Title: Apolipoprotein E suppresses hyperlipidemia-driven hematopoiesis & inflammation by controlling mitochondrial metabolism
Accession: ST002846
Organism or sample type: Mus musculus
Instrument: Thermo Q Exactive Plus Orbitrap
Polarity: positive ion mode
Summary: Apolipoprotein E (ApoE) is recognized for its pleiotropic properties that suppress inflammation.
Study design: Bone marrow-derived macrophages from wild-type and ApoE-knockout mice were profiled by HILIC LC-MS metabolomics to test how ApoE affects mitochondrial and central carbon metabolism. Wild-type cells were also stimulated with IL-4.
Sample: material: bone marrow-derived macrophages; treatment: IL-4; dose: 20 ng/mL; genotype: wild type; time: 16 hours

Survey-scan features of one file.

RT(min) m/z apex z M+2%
3.15 325.2348 9.7e5 - -
3.15 489.3187 8.4e5 - -
3.15 547.3609 7.8e5 - -
3.15 546.4004 6.9e5 - -
3.15 227.1642 6.3e5 - -
3.15 294.1548 6.1e5 - -
3.15 567.3287 5.8e5 - -
3.15 277.1282 5.7e5 - -
3.15 315.0841 5.4e5 - -
3.15 473.3443 5.4e5 - -
3.15 191.1794 5.1e5 - -
3.15 352.3057 5.0e5 - -
3.15 239.2006 4.3e5 - -
3.15 295.1539 4.3e5 - -
3.15 379.2817 4.1e5 - -
3.15 337.2346 3.9e5 - -
3.15 584.4729 3.6e5 - -
3.15 531.3866 3.2e5 - -
3.15 352.2481 2.6e5 - -
3.15 373.2346 2.6e5 - -
3.15 362.2900 2.0e5 - -
3.15 197.1900 1.9e5 - -
3.15 270.2428 1.6e5 - -
3.15 131.0816 1.1e5 - -
3.18 302.2326 1.5e6 - -
3.18 533.3450 1.1e6 - -
3.18 311.2192 1.1e6 - -
3.18 556.4414 1.1e6 1 -
3.18 512.4157 1.1e6 - -
3.18 437.1931 1.0e6 - -
3.18 198.1853 1.0e6 - -
3.18 285.2060 1.0e6 - -
3.18 577.3707 9.2e5 1 -
3.18 591.3866 9.2e5 - -
3.18 319.2841 8.8e5 - -
3.18 339.2892 8.4e5 1 -
3.18 570.4571 8.2e5 1 -
3.18 285.0944 8.0e5 - -
3.18 353.2087 7.8e5 - -
3.18 242.2114 7.6e5 - -
